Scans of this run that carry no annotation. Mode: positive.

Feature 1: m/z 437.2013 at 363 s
377.172 81
350.287 79
318.899 88
284.878 79
254.944 100
206.870 86
205.082 79
189.098 90
184.076 79
133.063 79

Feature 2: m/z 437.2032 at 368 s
377.999 34
375.817 36
368.873 34
328.791 36
313.843 37
303.118 100
277.897 44
235.946 39
194.123 36
179.123 38

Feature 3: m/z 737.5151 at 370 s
717.974 86
586.970 80
555.731 80
539.038 96
467.209 82
438.184 80
423.228 80
354.123 90
349.196 76
339.135 100

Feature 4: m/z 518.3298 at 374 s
477.848 23
328.983 23
322.067 25
186.080 27
185.076 43
184.075 100
181.156 23
158.998 23
125.002 41
104.107 25

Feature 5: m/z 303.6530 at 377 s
270.924 46
240.085 45
239.906 49
221.078 45
217.933 45
184.074 60
135.109 43
112.991 66
104.109 100
102.092 50

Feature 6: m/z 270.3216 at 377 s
168.084 23
158.191 100
155.001 30
150.988 25
136.941 28
124.069 33
112.991 42
107.085 23
105.111 24
97.014 26

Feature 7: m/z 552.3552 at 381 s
442.783 14
368.862 15
279.136 15
242.118 24
233.087 14
199.149 16
170.084 23
169.080 38
168.081 100
117.961 20

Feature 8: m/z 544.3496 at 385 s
544.343 10
386.975 10
293.859 12
280.154 10
247.211 10
185.093 11
184.073 100
123.084 10
113.060 13
104.108 28

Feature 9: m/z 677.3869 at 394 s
525.281 68
515.115 78
434.214 77
413.260 100
413.223 69
408.302 98
211.126 78
198.125 78
175.089 80
104.107 69

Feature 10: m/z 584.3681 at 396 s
544.355 13
527.294 13
526.294 36
525.279 100
496.698 12
481.254 25
460.251 14
459.248 25
426.272 12
104.108 24

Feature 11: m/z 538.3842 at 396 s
484.297 43
440.206 39
434.728 46
425.002 41
359.997 40
349.196 40
243.293 62
223.063 39
132.077 43
104.107 100

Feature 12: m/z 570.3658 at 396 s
389.304 58
313.270 26
184.073 100
174.035 19
173.026 36
145.105 20
135.077 22
119.085 30
104.106 22
98.983 24

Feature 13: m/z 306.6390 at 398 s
258.023 24
246.161 26
210.970 100
201.001 23
192.955 49
192.145 25
184.075 39
136.930 54
122.011 24
102.095 28

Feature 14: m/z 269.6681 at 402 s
210.965 42
195.105 38
192.959 47
184.073 100
162.947 45
158.041 35
154.948 37
136.935 58
104.108 73
98.985 71

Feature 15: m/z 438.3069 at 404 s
436.245 12
391.153 10
376.921 13
284.299 22
267.289 22
266.286 100
244.752 10
242.016 10
168.097 10
155.013 14

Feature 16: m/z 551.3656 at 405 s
551.359 100
492.282 17
468.276 18
445.232 37
338.970 18
279.133 19
222.995 19
222.125 19
184.071 26
155.011 19

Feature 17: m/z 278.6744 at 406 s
254.029 56
241.005 80
240.035 50
222.997 58
192.958 70
184.071 100
162.945 42
136.932 83
112.992 49
104.107 64

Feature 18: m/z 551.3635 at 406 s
551.358 100
482.361 14
432.697 14
409.199 17
365.310 18
318.114 13
313.269 13
252.051 17
208.002 21
104.111 28

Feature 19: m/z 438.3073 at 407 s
420.283 7
392.760 5
364.262 7
285.303 10
284.294 15
267.287 29
266.284 100
260.979 5
155.012 12
96.094 5

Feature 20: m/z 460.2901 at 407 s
457.276 69
445.300 100
417.229 95
399.225 68
359.216 68
344.211 65
342.256 100
230.139 76
176.991 74
104.107 72

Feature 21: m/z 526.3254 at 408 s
464.337 20
461.303 20
396.199 20
354.292 33
342.311 32
341.305 100
285.282 23
236.144 27
119.085 19
104.115 20

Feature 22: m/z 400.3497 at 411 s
287.315 39
284.273 38
283.304 38
265.185 41
144.100 100
114.091 58
103.052 39
97.102 38
96.974 38
85.045 37

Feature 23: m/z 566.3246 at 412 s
563.370 39
479.237 26
453.224 22
449.804 24
445.261 26
305.216 23
162.949 27
146.977 20
104.106 100
72.893 23

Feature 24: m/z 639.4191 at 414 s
610.430 93
527.620 87
501.504 72
437.267 87
429.102 89
401.198 85
371.158 74
335.235 100
285.950 75
111.090 80

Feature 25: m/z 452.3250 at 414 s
444.455 25
390.200 30
304.000 26
294.146 27
283.874 27
280.301 100
271.205 24
179.138 24
173.027 27
155.009 25

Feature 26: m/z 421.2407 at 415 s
419.276 100
419.183 22
372.079 14
354.351 14
339.054 16
319.215 14
153.064 14
149.026 15
146.979 23
141.168 14

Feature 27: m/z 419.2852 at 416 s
363.198 72
334.157 72
309.201 75
293.142 100
285.166 83
236.943 77
199.106 77
166.062 74
160.016 94
156.040 72

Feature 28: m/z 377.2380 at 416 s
375.252 100
348.259 35
282.919 35
255.166 33
193.078 33
181.158 31
173.095 37
136.938 46
111.084 34
102.088 30

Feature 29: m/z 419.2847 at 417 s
417.295 100
365.147 90
335.184 75
301.126 73
237.139 75
219.044 86
210.080 78
176.982 75
146.984 78
109.104 78

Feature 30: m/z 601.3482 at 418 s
511.218 20
429.327 21
405.840 16
358.198 16
342.311 17
341.302 100
332.240 17
313.854 15
193.123 15
111.118 17

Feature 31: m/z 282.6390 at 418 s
259.057 37
214.960 37
210.968 42
208.106 32
192.957 32
178.128 32
136.931 100
134.103 35
110.109 35
97.076 35

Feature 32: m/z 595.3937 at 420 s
593.372 60
509.270 100
480.257 59
459.293 59
370.116 61
367.170 60
367.128 63
318.242 64
293.208 63
291.233 58

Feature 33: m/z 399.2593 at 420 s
299.272 33
286.317 53
284.334 35
219.172 31
163.108 41
141.165 32
135.077 37
132.101 40
119.086 100
100.993 36

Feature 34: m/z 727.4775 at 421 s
526.273 82
512.255 73
466.869 84
353.176 82
331.210 84
320.992 73
239.170 73
179.120 79
127.046 100
105.070 91

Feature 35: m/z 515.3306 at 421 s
477.230 77
468.199 61
459.286 100
459.242 69
394.881 55
348.970 55
315.192 54
156.041 59
119.086 58
104.108 97

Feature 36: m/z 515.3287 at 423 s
486.343 46
459.283 100
459.245 58
455.372 53
356.697 57
235.103 49
227.095 49
220.101 59
113.067 46
107.087 48

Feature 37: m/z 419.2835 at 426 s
419.278 100
417.376 21
417.299 22
361.266 21
318.206 22
259.101 27
146.984 22
140.141 22
112.993 23
112.045 21

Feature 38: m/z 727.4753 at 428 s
643.303 71
617.024 76
491.041 81
446.278 60
419.194 61
400.238 64
388.241 99
349.192 61
270.315 100
135.003 63

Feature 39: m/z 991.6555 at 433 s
527.315 10
526.316 17
525.380 14
524.369 36
468.348 8
467.333 26
466.329 100
448.323 9
366.345 9
184.073 8

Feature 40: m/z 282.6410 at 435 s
248.076 70
240.103 63
211.959 62
210.932 72
194.192 67
192.954 65
188.963 66
180.906 100
174.902 63
155.033 81

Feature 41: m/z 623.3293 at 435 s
620.443 49
477.242 41
462.268 49
443.257 52
351.237 40
350.180 43
341.306 100
286.312 44
283.022 100
123.075 37

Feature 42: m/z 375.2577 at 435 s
373.213 100
315.096 66
305.838 66
300.029 78
270.053 78
249.105 66
228.969 70
176.152 72
119.092 67
103.042 69

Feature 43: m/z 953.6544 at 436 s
610.299 10
547.375 11
546.353 22
490.375 12
490.324 24
489.309 61
488.313 100
470.293 10
466.330 17
325.240 17

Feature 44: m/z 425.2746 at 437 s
392.295 49
357.923 49
324.333 100
318.657 53
311.303 53
278.033 58
160.066 45
140.155 45
119.066 45
109.104 49

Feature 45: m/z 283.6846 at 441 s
278.760 68
270.288 65
187.993 68
162.953 70
156.972 100
138.960 94
136.930 72
124.087 65
121.020 66
104.109 84

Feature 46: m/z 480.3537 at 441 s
326.340 17
317.145 11
309.331 26
308.329 100
294.316 16
183.057 10
140.068 10
125.002 10
123.115 14
98.987 10

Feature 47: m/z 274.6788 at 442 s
273.170 42
227.157 33
216.071 33
184.072 46
181.107 32
180.960 74
136.929 100
130.027 34
112.988 46
104.109 69

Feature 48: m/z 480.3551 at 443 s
478.319 21
406.305 25
321.163 19
309.333 31
308.331 100
284.965 19
277.028 22
173.021 36
113.879 22
109.098 19

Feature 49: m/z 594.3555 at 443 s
594.362 23
592.314 30
522.362 23
489.271 25
305.219 22
291.187 22
270.321 22
269.040 23
251.132 23
104.107 100

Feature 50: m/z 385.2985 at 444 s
385.294 100
376.229 19
280.084 21
193.009 20
181.069 28
161.095 19
149.103 18
135.121 20
123.114 19
121.105 22

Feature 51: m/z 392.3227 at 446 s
374.309 25
281.194 22
276.193 34
263.183 23
262.176 100
249.146 22
235.096 23
222.137 22
172.118 26
95.080 22

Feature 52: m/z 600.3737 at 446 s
598.401 13
533.465 14
533.375 13
532.372 54
474.303 43
473.299 100
451.247 17
193.037 15
104.108 46
97.931 15

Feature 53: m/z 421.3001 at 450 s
419.321 47
419.277 73
403.283 100
309.203 70
211.066 36
193.090 32
161.104 36
159.118 40
131.003 38
121.112 44

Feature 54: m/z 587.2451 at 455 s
585.362 86
543.239 100
516.385 74
457.367 83
347.250 75
286.311 75
240.199 78
211.123 88
186.129 99
179.029 80

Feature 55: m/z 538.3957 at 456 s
538.390 54
536.588 28
535.311 28
454.023 23
355.326 24
332.697 24
184.074 100
173.022 26
117.076 19
104.109 61

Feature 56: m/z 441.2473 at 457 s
389.175 85
375.303 67
342.196 100
324.306 68
311.148 76
230.097 73
212.113 95
206.058 67
115.069 76
107.083 76

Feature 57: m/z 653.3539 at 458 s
653.344 100
651.240 58
593.323 29
575.296 32
550.185 39
448.336 29
374.298 24
299.178 25
260.163 28
125.055 26

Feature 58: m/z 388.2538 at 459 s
342.182 41
341.178 100
299.047 42
277.111 37
229.120 41
209.115 41
155.070 36
153.069 36
126.068 36
94.068 41

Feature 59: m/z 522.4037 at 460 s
522.401 54
442.364 45
341.176 47
326.133 45
249.108 61
240.101 83
184.073 100
168.077 82
135.119 47
104.111 50

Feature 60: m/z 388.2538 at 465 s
388.249 19
342.184 25
341.179 100
328.228 16
276.121 14
233.138 16
223.069 17
166.080 13
151.010 16
148.112 22

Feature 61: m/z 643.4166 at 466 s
445.261 6
376.260 7
359.190 11
343.176 12
342.179 17
341.179 100
325.198 21
261.106 7
140.079 6
104.110 6

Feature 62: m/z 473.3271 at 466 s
471.106 21
432.217 18
403.308 19
359.188 21
342.182 19
341.178 100
303.231 26
243.154 16
172.112 17
165.089 21

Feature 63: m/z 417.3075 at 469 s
372.263 93
369.160 91
368.204 81
292.159 100
270.141 70
230.112 75
220.940 77
162.009 81
121.066 77
105.070 77

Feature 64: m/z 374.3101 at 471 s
372.175 24
263.121 22
229.102 23
210.123 25
195.066 25
193.106 22
181.056 22
179.144 100
137.090 23
95.084 23

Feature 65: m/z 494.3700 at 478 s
375.242 29
372.221 42
341.365 36
340.353 28
322.348 100
259.118 27
241.082 25
223.087 24
184.080 30
137.062 26

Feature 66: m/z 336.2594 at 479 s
327.226 4
225.133 18
224.129 100
224.098 7
197.045 4
195.088 15
184.879 4
182.115 5
152.106 6
109.105 4

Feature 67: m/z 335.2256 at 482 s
283.120 30
277.144 34
240.168 30
224.128 100
212.087 34
138.054 31
123.087 32
114.030 36
110.972 31
105.003 29

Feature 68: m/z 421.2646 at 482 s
419.273 100
365.205 53
347.157 35
343.212 33
205.045 32
193.076 32
170.989 35
161.098 36
153.056 45
137.130 43

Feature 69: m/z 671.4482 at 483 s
669.418 23
369.206 21
368.196 28
367.194 100
361.267 13
361.169 14
349.214 25
343.196 29
274.121 13
206.996 12

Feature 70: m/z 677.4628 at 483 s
677.457 29
376.317 22
375.231 32
373.212 100
371.176 27
369.216 27
353.233 26
351.223 21
349.214 52
203.089 21

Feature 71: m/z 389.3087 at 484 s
361.205 75
344.201 30
343.194 100
243.949 32
187.113 33
172.063 33
164.103 31
163.075 29
149.020 35
122.106 31

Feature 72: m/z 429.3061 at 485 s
369.271 88
346.331 62
343.197 100
214.258 59
203.038 68
200.128 65
182.105 64
153.057 64
141.125 70
136.946 67

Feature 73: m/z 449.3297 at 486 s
447.339 40
447.307 100
447.219 36
433.329 30
432.317 48
431.311 38
349.204 29
189.095 27
179.147 28
113.061 27

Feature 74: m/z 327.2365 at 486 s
220.215 37
191.200 41
185.128 38
185.073 39
171.075 51
168.042 39
143.085 55
136.062 41
118.080 35
107.086 100

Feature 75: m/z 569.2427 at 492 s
383.389 40
375.221 39
280.154 41
258.275 41
251.116 48
228.094 41
221.126 44
201.041 38
184.074 100
123.080 44

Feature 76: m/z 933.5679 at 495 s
779.606 14
554.260 48
553.253 100
551.362 14
505.341 13
443.231 17
421.358 12
401.322 12
351.226 13
252.057 20

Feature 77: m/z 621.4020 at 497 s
621.399 100
529.325 21
516.266 18
339.314 20
335.219 17
296.204 23
264.149 19
236.187 21
235.145 17
226.960 17

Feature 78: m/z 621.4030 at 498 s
619.895 99
563.350 100
416.295 85
313.167 76
307.145 90
297.096 78
292.895 74
251.224 81
235.139 75
193.084 94

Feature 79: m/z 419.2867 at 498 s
373.259 75
359.266 66
357.235 69
314.726 86
271.133 69
241.131 85
229.099 62
201.120 73
153.044 100
123.084 69

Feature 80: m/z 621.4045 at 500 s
618.512 26
564.357 33
563.345 100
529.333 28
515.304 29
419.228 26
321.191 33
319.172 28
305.183 35
179.117 27

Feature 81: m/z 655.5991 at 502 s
447.283 10
401.255 11
390.259 8
348.192 8
340.292 30
339.288 100
337.262 8
330.243 8
181.129 8
177.097 8

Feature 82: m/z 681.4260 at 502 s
679.454 59
663.407 69
624.374 54
621.382 69
603.396 100
369.060 52
321.195 51
252.164 68
240.961 56
104.103 57

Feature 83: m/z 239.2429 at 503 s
212.012 37
196.113 32
179.136 44
163.105 41
159.116 31
153.015 40
131.002 100
127.021 31
117.954 37
105.070 33

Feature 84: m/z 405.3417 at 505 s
403.307 100
403.186 41
402.295 43
345.239 51
250.180 60
249.165 40
225.161 42
222.094 41
146.067 44
121.106 46

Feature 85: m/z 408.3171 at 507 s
367.196 36
250.177 100
245.116 34
236.161 54
222.175 44
206.150 36
192.136 50
183.138 35
136.077 79
135.121 50

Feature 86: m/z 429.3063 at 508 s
411.290 69
374.224 58
371.222 94
325.264 58
319.183 69
318.156 59
203.180 61
199.149 60
165.063 67
137.097 100

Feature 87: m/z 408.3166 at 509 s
321.206 31
303.144 27
250.176 100
206.153 29
193.139 30
192.133 29
178.117 57
111.084 28
108.041 31
67.062 26

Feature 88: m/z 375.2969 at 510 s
313.203 46
295.196 71
263.077 39
179.150 100
173.132 50
173.098 42
159.121 40
117.074 46
109.065 69
95.087 47

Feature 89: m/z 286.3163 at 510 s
284.294 100
215.232 30
211.042 29
203.135 34
181.057 30
144.063 40
112.965 32
107.089 36
95.088 34
94.077 36

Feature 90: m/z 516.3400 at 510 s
457.313 29
456.303 60
404.204 44
344.182 27
283.164 18
266.139 37
257.250 28
249.137 21
248.130 100
230.117 19

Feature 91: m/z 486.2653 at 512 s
483.529 52
483.351 36
377.241 56
348.158 43
341.181 35
335.144 37
333.241 44
333.172 41
315.165 100
228.067 30

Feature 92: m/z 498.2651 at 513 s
498.259 52
496.250 45
361.169 100
347.143 64
342.184 46
341.180 57
331.152 46
313.152 69
266.129 40
163.110 56

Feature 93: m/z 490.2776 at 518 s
488.328 61
487.419 55
487.383 77
451.315 90
317.131 52
288.926 55
261.165 51
211.068 100
127.032 68
105.074 50

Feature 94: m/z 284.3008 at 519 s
233.081 40
184.110 42
163.072 39
142.129 52
137.090 41
116.107 42
114.125 38
111.028 38
103.094 50
102.092 100

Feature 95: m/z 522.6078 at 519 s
459.368 94
346.898 74
299.158 71
263.167 100
252.225 70
223.126 81
195.131 69
181.083 67
167.038 77
108.057 74

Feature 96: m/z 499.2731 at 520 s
499.269 24
361.161 36
357.158 32
341.179 100
339.197 19
333.249 34
315.166 23
226.952 33
172.121 17
156.143 21

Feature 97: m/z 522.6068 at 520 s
522.600 100
380.907 13
349.245 13
341.305 16
245.157 13
233.224 13
212.105 13
184.063 13
161.951 13
117.091 13

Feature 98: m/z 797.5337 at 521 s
795.529 19
701.470 34
333.242 100
285.220 28
259.213 22
213.161 20
207.108 18
186.129 18
184.076 46
135.119 22

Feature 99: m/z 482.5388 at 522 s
480.505 24
465.529 22
464.518 28
357.200 21
341.236 19
286.311 19
258.283 25
255.290 26
254.285 100
127.150 19

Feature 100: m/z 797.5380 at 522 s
545.412 29
334.249 55
333.244 100
184.074 70
176.162 32
169.091 28
161.131 39
141.052 27
135.119 43
121.097 29

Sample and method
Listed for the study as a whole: Acropora, Porites
Mass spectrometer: maXis
Material: coral or algae tissue disc
Extract: 70% methanol
Setting: Vostok island
Method: maXis qTOF positive mode
Transect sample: D
Title: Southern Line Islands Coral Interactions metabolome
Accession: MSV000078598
